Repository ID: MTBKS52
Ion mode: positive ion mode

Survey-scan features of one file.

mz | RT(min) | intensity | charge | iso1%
114.015 | 13.89 | 1.1e1 | - | -
443.326 | 13.89 | 8.1e0 | - | -
285.912 | 13.89 | 8.1e0 | - | -
102.508 | 13.89 | 5.1e0 | - | -
156.989 | 13.89 | 1.1e1 | - | -
165.990 | 13.90 | 2.3e1 | - | -
113.517 | 13.90 | 6.4e0 | - | -
580.586 | 13.91 | 5.1e0 | - | -
256.915 | 13.92 | 9.1e0 | - | -
154.964 | 13.93 | 1.0e1 | - | -
140.961 | 13.93 | 9.4e0 | - | -
161.972 | 13.94 | 9.4e0 | - | -
142.989 | 13.94 | 1.9e1 | - | -
109.519 | 13.95 | 5.1e0 | - | -
101.070 | 13.96 | 1.9e1 | - | -
182.968 | 13.97 | 4.1e1 | - | -
790.610 | 13.97 | 9.1e0 | - | -
215.906 | 13.97 | 5.1e0 | - | -
186.980 | 13.99 | 4.2e1 | - | -
245.881 | 13.99 | 2.6e1 | - | -
165.993 | 13.99 | 1.6e1 | - | -
128.956 | 13.99 | 1.2e1 | - | -
639.157 | 13.99 | 9.1e0 | - | -
146.982 | 13.99 | 6.1e0 | - | -
687.126 | 14.00 | 3.0e0 | - | -
112.762 | 14.00 | 3.0e0 | - | -
125.973 | 14.01 | 1.1e1 | - | -
482.386 | 14.02 | 1.2e1 | - | -
452.416 | 14.03 | 9.1e0 | - | -
124.966 | 14.03 | 4.1e0 | - | -
144.990 | 14.04 | 1.4e1 | - | -
112.972 | 14.04 | 6.1e0 | - | -
182.963 | 14.05 | 3.5e1 | - | -
141.986 | 14.05 | 2.9e1 | - | -
142.994 | 14.05 | 2.0e1 | - | -
352.317 | 14.05 | 7.1e0 | - | -
102.132 | 14.05 | 7.1e0 | - | -
137.971 | 14.06 | 1.1e1 | - | -
114.015 | 14.06 | 7.6e0 | - | -
140.472 | 14.06 | 4.1e0 | - | -
243.884 | 14.07 | 3.7e1 | - | -
284.913 | 14.08 | 1.9e1 | - | -
128.944 | 14.08 | 7.2e0 | - | -
145.958 | 14.09 | 3.6e1 | - | -
271.098 | 14.09 | 3.0e1 | - | -
113.965 | 14.09 | 2.0e1 | - | -
640.135 | 14.09 | 8.1e0 | - | -
195.989 | 14.09 | 3.0e0 | - | -
295.880 | 14.10 | 6.1e0 | - | -
113.520 | 14.10 | 5.1e0 | - | -
241.888 | 14.11 | 2.5e1 | - | -
592.574 | 14.11 | 5.1e0 | - | -
537.186 | 14.11 | 2.2e1 | - | -
614.468 | 14.12 | 1.2e1 | - | -
102.127 | 14.12 | 7.1e0 | - | -
616.580 | 14.12 | 4.1e0 | - | -
141.957 | 14.13 | 2.7e1 | - | -
279.230 | 14.13 | 2.3e1 | - | -
492.453 | 14.13 | 3.0e0 | - | -
270.603 | 14.14 | 1.7e1 | - | -
245.882 | 14.14 | 1.7e1 | - | -
312.259 | 14.15 | 1.5e1 | - | -
356.295 | 14.15 | 6.1e0 | - | -
273.156 | 14.15 | 4.1e0 | - | -
187.990 | 14.15 | 4.1e0 | - | -
223.987 | 14.16 | 3.0e1 | - | -
639.139 | 14.16 | 2.4e1 | - | -
256.912 | 14.16 | 1.7e1 | - | -
795.531 | 14.16 | 8.1e0 | - | -
576.540 | 14.16 | 8.1e0 | - | -
128.957 | 14.16 | 7.1e0 | - | -
161.978 | 14.16 | 7.1e0 | - | -
101.069 | 14.16 | 1.7e1 | - | -
685.128 | 14.16 | 1.3e1 | - | -
125.962 | 14.16 | 6.1e0 | - | -
140.997 | 14.17 | 3.6e1 | - | -
746.573 | 14.17 | 1.4e1 | - | -
302.983 | 14.19 | 1.3e1 | - | -
269.090 | 14.19 | 1.1e1 | - | -
641.114 | 14.20 | 1.3e1 | - | -
575.416 | 14.20 | 8.6e0 | - | -
101.073 | 14.21 | 2.4e1 | - | -
102.504 | 14.21 | 4.1e0 | - | -
110.520 | 14.21 | 3.0e0 | - | -
100.012 | 14.22 | 2.3e1 | - | -
672.509 | 14.22 | 7.1e0 | - | -
154.967 | 14.22 | 1.5e1 | - | -
685.119 | 14.22 | 9.0e0 | - | -
682.125 | 14.22 | 5.1e0 | - | -
117.962 | 14.23 | 1.3e1 | - | -
156.994 | 14.23 | 1.1e1 | - | -
290.614 | 14.24 | 2.2e1 | - | -
452.417 | 14.24 | 9.1e0 | - | -
619.407 | 14.24 | 7.1e0 | - | -
592.618 | 14.24 | 5.1e0 | - | -
169.989 | 14.24 | 3.0e0 | - | -
101.010 | 14.25 | 1.7e1 | - | -
113.972 | 14.25 | 9.1e0 | - | -
159.968 | 14.26 | 6.1e0 | - | -
241.888 | 14.27 | 2.2e1 | - | -
271.094 | 14.27 | 2.7e1 | - | -
102.128 | 14.28 | 1.1e1 | - | -
598.470 | 14.28 | 7.1e0 | - | -
575.422 | 14.29 | 9.1e0 | - | -
112.960 | 14.29 | 6.8e0 | - | -
289.606 | 14.29 | 5.1e0 | - | -
453.788 | 14.29 | 5.1e0 | - | -
138.979 | 14.30 | 1.3e1 | - | -
223.989 | 14.31 | 2.8e1 | - | -
142.991 | 14.31 | 2.0e1 | - | -
540.202 | 14.31 | 1.9e1 | - | -
965.538 | 14.31 | 1.3e1 | - | -
146.984 | 14.31 | 9.9e0 | - | -
550.451 | 14.31 | 5.1e0 | - | -
483.271 | 14.32 | 2.3e1 | - | -
290.608 | 14.32 | 2.0e1 | - | -
101.509 | 14.32 | 1.2e1 | - | -
284.919 | 14.33 | 2.0e1 | - | -
467.268 | 14.33 | 2.2e1 | - | -
110.016 | 14.33 | 1.9e1 | - | -
443.344 | 14.33 | 1.9e1 | - | -
270.596 | 14.33 | 1.4e1 | - | -
165.987 | 14.34 | 2.0e1 | - | -
304.980 | 14.36 | 8.1e0 | - | -
417.230 | 14.36 | 5.1e0 | - | -
540.195 | 14.37 | 1.9e1 | - | -
142.994 | 14.37 | 1.8e1 | - | -
702.553 | 14.37 | 1.0e1 | - | -
571.473 | 14.38 | 5.1e0 | - | -
158.965 | 14.38 | 1.9e1 | - | -
109.519 | 14.38 | 7.1e0 | - | -
966.533 | 14.38 | 4.1e0 | - | -
113.967 | 14.39 | 1.6e1 | - | -
271.597 | 14.39 | 8.1e0 | - | -
161.980 | 14.39 | 5.1e0 | - | -
538.530 | 14.40 | 1.2e1 | - | -
526.414 | 14.40 | 1.1e1 | - | -
125.975 | 14.40 | 6.1e0 | - | -
302.976 | 14.41 | 2.0e1 | - | -
689.117 | 14.41 | 5.1e0 | - | -
467.277 | 14.42 | 2.8e1 | - | -
578.192 | 14.42 | 1.1e1 | - | -
187.981 | 14.42 | 9.1e0 | - | -
536.187 | 14.43 | 1.2e1 | - | -
114.013 | 14.43 | 1.0e1 | - | -
157.996 | 14.43 | 4.1e0 | - | -
101.965 | 14.44 | 7.1e0 | - | -
270.101 | 14.44 | 4.3e1 | - | -
128.951 | 14.44 | 7.1e0 | - | -
167.992 | 14.44 | 6.1e0 | - | -
448.251 | 14.45 | 3.9e1 | - | -
284.913 | 14.46 | 3.2e1 | - | -
245.888 | 14.46 | 2.4e1 | - | -
141.959 | 14.46 | 2.0e1 | - | -
485.289 | 14.47 | 2.3e1 | - | -
223.989 | 14.48 | 2.9e1 | - | -
483.279 | 14.48 | 2.1e1 | - | -
581.216 | 14.48 | 5.1e0 | - | -
137.971 | 14.49 | 8.1e0 | - | -
160.980 | 14.49 | 6.8e0 | - | -
520.477 | 14.49 | 9.1e0 | - | -
544.189 | 14.49 | 5.1e0 | - | -
537.190 | 14.50 | 1.3e1 | - | -
250.875 | 14.50 | 5.1e0 | - | -
578.205 | 14.51 | 1.1e1 | - | -
185.991 | 14.51 | 8.0e0 | - | -
158.970 | 14.53 | 2.1e1 | - | -
114.013 | 14.53 | 1.0e1 | - | -
244.900 | 14.53 | 9.1e0 | - | -
689.135 | 14.53 | 4.1e0 | - | -
100.010 | 14.54 | 1.7e1 | - | -
300.981 | 14.54 | 5.1e0 | - | -
532.500 | 14.54 | 5.1e0 | - | -
576.413 | 14.54 | 4.9e0 | - | -
663.464 | 14.54 | 4.1e0 | - | -
256.918 | 14.54 | 1.1e1 | - | -
707.470 | 14.54 | 6.1e0 | - | -
137.963 | 14.54 | 6.1e0 | - | -
528.452 | 14.54 | 5.1e0 | - | -
140.469 | 14.55 | 5.1e0 | - | -
538.208 | 14.55 | 4.1e0 | - | -
684.139 | 14.56 | 4.1e0 | - | -
256.264 | 14.57 | 3.7e1 | - | -
102.089 | 14.57 | 6.1e0 | - | -
144.984 | 14.58 | 1.9e1 | - | -
641.117 | 14.58 | 1.1e1 | - | -
443.344 | 14.58 | 6.1e0 | - | -
223.993 | 14.59 | 3.5e1 | - | -
541.193 | 14.59 | 3.3e1 | - | -
101.070 | 14.59 | 2.7e1 | - | -
542.190 | 14.60 | 1.2e1 | - | -
616.597 | 14.60 | 5.1e0 | - | -
102.504 | 14.60 | 4.1e0 | - | -
182.966 | 14.60 | 3.8e1 | - | -
165.988 | 14.60 | 1.9e1 | - | -
453.788 | 14.60 | 1.1e1 | - | -
245.887 | 14.61 | 2.7e1 | - | -
498.509 | 14.61 | 6.1e0 | - | -
270.099 | 14.63 | 3.6e1 | - | -
284.922 | 14.63 | 2.6e1 | - | -
